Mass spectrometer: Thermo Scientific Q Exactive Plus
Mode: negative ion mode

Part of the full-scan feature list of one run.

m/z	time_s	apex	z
276.9542	40	7.6e5	-
728.8810	40	7.3e5	-
131.9846	40	5.3e5	1
115.9895	40	4.6e5	1
673.8904	40	3.7e5	1
358.9451	40	3.5e5	-
843.9114	40	3.3e5	-
844.9098	40	3.3e5	-
672.8914	40	3.0e5	2
845.9109	40	2.8e5	1
730.3808	40	2.8e5	-
404.9148	40	2.7e5	-
731.3812	40	2.6e5	-
702.8852	40	2.5e5	-
958.8791	40	2.3e5	1
558.9106	40	2.3e5	-
102.9888	40	2.1e5	-
700.8865	40	2.1e5	-
786.8941	40	2.1e5	2
86.9938	40	2.0e5	-
559.9120	40	2.0e5	-
701.8874	40	1.9e5	-
703.8861	40	1.9e5	-
560.9084	40	1.9e5	-
842.9105	40	1.8e5	-
788.8944	40	1.8e5	2
359.9458	40	1.7e5	-
845.4102	40	1.6e5	-
816.8892	40	1.5e5	1
360.9416	40	1.5e5	-
540.8994	40	1.5e5	-
542.8981	40	1.4e5	-
156.9632	40	1.3e5	-
426.9187	40	1.3e5	-
363.1267	40	1.2e5	-
630.8782	40	1.1e5	-
431.1010	40	1.1e5	-
561.9097	40	1.1e5	-
377.1422	40	1.0e5	-
477.1070	40	1.0e5	1
746.8571	40	9.7e4	-
545.0821	40	9.7e4	-
162.9806	40	9.5e4	-
428.9169	40	8.2e4	-
146.9613	40	7.2e4	-
559.0974	40	7.2e4	-
295.1514	41	8.3e5	1
421.1945	41	4.2e5	-
277.1409	42	8.4e5	-
323.1463	42	6.7e5	-
217.1196	42	6.6e5	-
247.1303	42	6.2e5	-
161.0933	42	5.2e5	-
265.1410	42	4.3e5	-
173.1297	42	3.7e5	-
263.1617	42	3.7e5	-
261.1459	42	3.6e5	-
263.1252	42	3.5e5	-
249.1460	42	3.3e5	-
202.1201	42	3.0e5	-
216.1356	42	3.0e5	-
159.1140	42	1.9e5	-
230.1513	42	1.8e5	-
232.1306	42	1.7e5	-
293.1361	42	1.5e5	-
335.1578	42	1.1e5	-
97.4401	42	7.1e4	-
226.9664	42	7.8e5	-
239.1015	42	3.6e5	-
285.1322	42	2.7e5	-
110.0724	42	1.4e5	-
258.1827	42	9.8e4	-
173.1046	43	8.3e5	-
248.9609	43	3.9e5	-
241.0931	43	1.5e5	-
317.1471	44	3.6e5	-
203.1041	45	7.2e5	-
268.1045	45	6.6e5	-
224.0780	45	5.8e5	-
127.0515	45	9.3e5	-
234.9009	45	9.3e5	-
334.1261	45	8.2e5	-
405.1284	45	8.0e5	-
321.1310	45	7.6e5	-
239.0171	45	7.5e5	-
531.1257	45	2.7e5	-
307.1155	45	2.3e5	-
98.9739	46	9.5e5	-
158.9256	46	9.3e5	-
142.9753	46	8.3e5	-
312.0940	46	7.9e5	-
172.8994	46	6.1e5	-
196.9511	46	5.7e5	-
171.0414	46	4.6e5	-
190.0361	46	3.0e5	-
453.1019	47	9.5e5	-
426.9818	47	9.5e5	-
337.0542	47	9.0e5	-
295.9947	47	8.5e5	-
275.0543	47	8.5e5	-
325.0919	47	7.7e5	-
294.0833	47	6.6e5	-
250.0936	47	5.9e5	-
379.1014	47	5.3e5	-
300.1301	47	5.1e5	-
351.0704	47	4.7e5	-
164.0390	47	4.5e5	-
97.4395	47	4.4e5	-
206.0672	47	4.0e5	-
158.0461	47	4.0e5	-
226.0394	47	3.9e5	-
98.9560	47	3.6e5	-
360.9950	47	3.6e5	-
118.9308	47	3.1e5	-
234.0260	48	8.3e5	-
151.0613	48	6.2e5	-
278.0886	48	6.2e5	-
248.0778	48	6.0e5	-
94.9809	48	5.8e5	-
190.0725	48	5.5e5	-
264.0728	48	4.4e5	-
210.0705	48	3.9e5	-
189.0884	48	3.3e5	-
347.0755	48	3.0e5	-
274.1050	48	2.6e5	-
488.1627	48	8.3e5	-
389.1316	48	8.2e5	-
170.9974	48	8.0e5	-
222.0445	48	7.8e5	-
218.0673	48	7.8e5	-
341.1094	48	7.1e5	-
373.0995	48	6.3e5	-
371.0837	48	5.6e5	-
242.0800	48	5.0e5	-
409.0758	48	4.9e5	-
305.0283	48	4.8e5	-
211.0828	48	4.7e5	-
243.0184	48	4.6e5	-
227.0235	48	3.6e5	-
403.1108	48	2.7e5	-
418.1131	49	7.9e5	-
416.0371	49	7.7e5	-
247.0228	49	7.2e5	-
285.1097	49	7.2e5	-
444.1370	49	7.0e5	-
221.0307	49	6.7e5	-
299.0985	49	6.5e5	-
157.0370	49	6.4e5	-
142.0511	49	6.1e5	-
236.0778	49	5.5e5	-
371.1200	49	4.6e5	-
210.0081	49	4.2e5	-
458.1519	49	2.2e5	-
590.1937	49	2.2e5	-
343.0893	49	2.0e5	-
170.0462	49	1.7e5	-
360.1423	50	9.5e5	-
103.0514	50	9.2e5	-
192.0338	50	8.7e5	-
173.0933	50	7.8e5	-
194.0131	50	6.9e5	-
297.0830	50	6.9e5	-
146.0572	50	6.6e5	-
351.0575	50	6.4e5	-
262.0573	50	6.2e5	-
161.0093	50	6.0e5	-
385.0996	50	5.9e5	-
339.0939	50	4.5e5	-
235.0462	50	4.4e5	-
261.0733	50	4.1e5	-
255.0727	50	3.9e5	-
323.0623	50	3.5e5	-
289.0329	50	3.5e5	-
503.1623	50	3.4e5	-
421.0773	50	3.4e5	-
519.1575	50	3.2e5	-
187.0366	50	3.2e5	-
337.0784	50	3.2e5	-
303.1205	50	3.0e5	-
262.0935	50	2.2e5	-
423.0912	50	2.0e5	-
373.1364	50	1.9e5	-
193.0721	51	9.4e5	-
201.0883	51	9.0e5	-
173.0093	51	8.9e5	-
245.1147	51	8.6e5	-
85.0295	51	8.4e5	-
328.1076	51	8.3e5	-
323.0386	51	8.1e5	-
152.0234	51	7.9e5	-
390.0815	51	7.1e5	-
280.1041	51	7.1e5	-
234.0623	51	7.0e5	-
103.0401	51	7.0e5	-
317.0089	51	6.9e5	-
175.0614	51	6.7e5	-
114.0560	51	6.7e5	-
350.1099	51	6.6e5	-
204.0880	51	6.4e5	-
204.0517	51	6.3e5	-
282.0312	51	6.3e5	-
247.0463	51	6.2e5	-
260.0780	51	6.1e5	-
221.0670	51	6.1e5	-
185.0933	51	6.0e5	-
285.0303	51	6.0e5	-
317.0995	51	6.0e5	-
145.0508	51	5.8e5	-
201.1248	51	5.6e5	-
281.0882	51	5.4e5	-
300.0492	51	5.4e5	-
355.1250	51	5.3e5	-
385.0230	51	5.1e5	-
112.0405	51	5.0e5	-
311.0989	51	4.9e5	-
252.9874	51	4.9e5	-
499.1309	51	4.5e5	-
171.0776	51	4.4e5	-
349.1256	51	4.4e5	-
265.0568	51	4.3e5	-
295.0675	51	4.2e5	-
174.0775	51	4.2e5	-
181.0370	51	4.2e5	-
331.0895	51	4.1e5	-
382.1360	51	4.0e5	-
287.9953	51	4.0e5	-
184.0730	51	4.0e5	-
187.0727	51	3.8e5	-
325.0782	51	3.7e5	-
309.0832	51	3.7e5	-
219.0515	51	3.6e5	-
217.1196	51	3.6e5	-
232.0830	51	3.4e5	-
189.0044	51	3.4e5	-
246.0623	51	3.3e5	-
224.0241	51	3.0e5	-
323.0989	51	3.0e5	-
125.0010	51	2.8e5	-
127.0402	51	2.8e5	-
194.0496	51	2.7e5	-
230.9916	51	2.7e5	-
144.0667	51	2.6e5	-
278.1248	51	2.6e5	-
327.0603	51	2.5e5	-
327.1307	51	2.4e5	-
144.0303	51	2.3e5	-
457.1203	51	2.3e5	-
200.0566	51	2.3e5	-
321.0843	51	1.6e5	-
159.0665	51	4.9e5	-
189.0409	51	4.4e5	-
324.0938	51	3.9e5	-
268.0037	51	2.0e5	-
216.0516	51	1.9e5	-
175.0168	52	6.9e5	-
186.0410	52	2.0e5	-
431.1411	52	1.8e5	-
271.1038	53	7.3e5	-
172.9860	53	7.2e5	-
253.0932	53	6.8e5	-
224.9575	53	6.5e5	-
201.0173	53	2.2e5	-
240.0810	53	1.5e5	-
267.1089	54	8.9e5	-
285.0843	54	8.5e5	-
201.0383	54	7.9e5	-
305.0647	54	5.2e5	-
87.0452	54	4.6e5	-
283.1037	54	3.8e5	-
245.0658	54	3.0e5	-
261.0021	54	2.2e5	-
297.1194	54	2.0e5	-
310.9581	54	2.0e5	-
95.0139	54	2.0e5	-
282.9990	54	1.9e5	-
206.9837	54	1.4e5	-
347.0387	54	4.7e5	-
179.0023	54	2.7e5	-
253.1310	54	2.7e5	-
347.0026	54	2.6e5	-
303.0127	54	2.0e5	-
185.0090	54	1.9e5	-
279.0141	54	1.1e5	-
343.1627	54	1.0e5	-
289.0335	55	6.9e5	-
89.0219	55	5.9e5	-
130.0511	55	4.5e5	-
331.0077	55	2.5e5	-
94.0299	55	1.9e5	-
282.9631	55	1.3e5	-
213.1248	55	1.0e5	-
245.0072	56	8.8e5	-
214.9966	56	6.8e5	-
211.0727	56	4.3e5	-
188.0932	56	3.5e5	-
229.0332	56	3.4e5	-
288.9971	56	3.4e5	-
138.0198	56	3.3e5	-
122.0249	56	3.2e5	-
336.0939	56	1.7e5	-
242.9914	56	1.6e5	-
212.9809	56	1.6e5	-
154.0623	56	1.2e5	-
277.1196	56	1.2e5	-
269.0530	56	1.1e5	-
304.9920	56	8.4e4	-
157.0507	56	7.5e4	-
500.1623	56	7.1e4	-
273.0022	57	9.0e5	1
252.9525	57	3.7e5	-
169.0145	57	2.5e5	-
302.0283	57	1.5e5	-
236.9785	57	1.4e5	-
309.0226	57	1.1e5	-
200.9810	57	8.7e4	-
214.0725	57	8.0e4	-
257.0284	57	2.6e5	-
381.0437	57	7.4e4	-
217.9711	58	1.0e5	-
147.0665	59	6.5e5	1
326.0378	59	1.0e5	-
116.9287	60	2.9e5	-
162.0232	61	8.3e4	-
282.0115	61	7.1e4	-
207.0877	61	2.0e5	-
179.0388	61	8.8e4	-
188.9495	62	8.9e4	-
218.1037	62	2.2e5	1
196.9574	62	8.5e4	-
145.0984	64	8.9e4	-
157.0145	64	4.2e5	-
158.9788	64	1.0e5	-
190.9288	66	2.0e5	-
198.9367	67	3.8e5	-
207.9315	68	1.9e5	-
146.9662	69	7.2e4	-
88.9883	70	7.0e5	-
146.9388	71	1.3e5	-
235.9265	73	2.0e5	1
217.9922	73	8.7e4	-
304.9920	74	1.3e5	1
289.0181	74	1.1e5	1
232.9395	74	1.1e5	-
175.0614	75	1.9e5	-
231.9320	75	1.6e5	-
364.0738	75	5.8e5	2
729.1551	75	2.1e5	-
369.1043	75	1.4e5	-
119.0349	76	9.5e5	-
315.0950	76	9.1e5	-
354.1057	76	8.6e5	-
108.0204	76	8.1e5	-
175.0727	76	8.1e5	-
151.0199	76	7.1e5	-
515.1259	76	7.0e5	-
145.0620	76	6.9e5	-
243.0624	76	6.9e5	-
85.0296	76	6.7e5	-
173.0093	76	6.3e5	-
159.0300	76	6.2e5	-
130.0229	76	5.5e5	-
299.0635	76	5.2e5	-
193.0719	76	5.1e5	-
275.0888	76	5.0e5	-
234.0622	76	5.0e5	-
238.0723	76	4.9e5	-
190.0183	76	4.8e5	-
147.0239	76	4.7e5	-
138.0198	76	4.7e5	-
495.1838	76	4.7e5	-
188.0678	76	4.4e5	-
116.0717	76	4.4e5	-
114.0560	76	4.4e5	-
93.0458	76	4.4e5	-
350.1097	76	4.4e5	-
204.0880	76	4.4e5	-
92.0255	76	4.3e5	-
319.1150	76	4.2e5	-
149.0456	76	4.2e5	-
189.0407	76	4.2e5	-
353.0728	76	4.2e5	-
207.0513	76	4.1e5	-
218.0672	76	3.9e5	-
335.0626	76	3.9e5	-
192.0338	76	3.7e5	-
217.0832	76	3.5e5	-
307.0674	76	3.4e5	-
203.0202	76	3.4e5	-
156.0133	76	3.3e5	-
352.1253	76	3.2e5	-
377.1206	76	3.2e5	-
185.0934	76	3.1e5	-
204.0515	76	3.0e5	-
201.0883	76	3.0e5	-
301.0792	76	2.9e5	-
203.0677	76	2.9e5	-
249.0032	76	2.9e5	-
132.0666	76	2.8e5	-
247.0462	76	2.8e5	-
311.0989	76	2.8e5	-
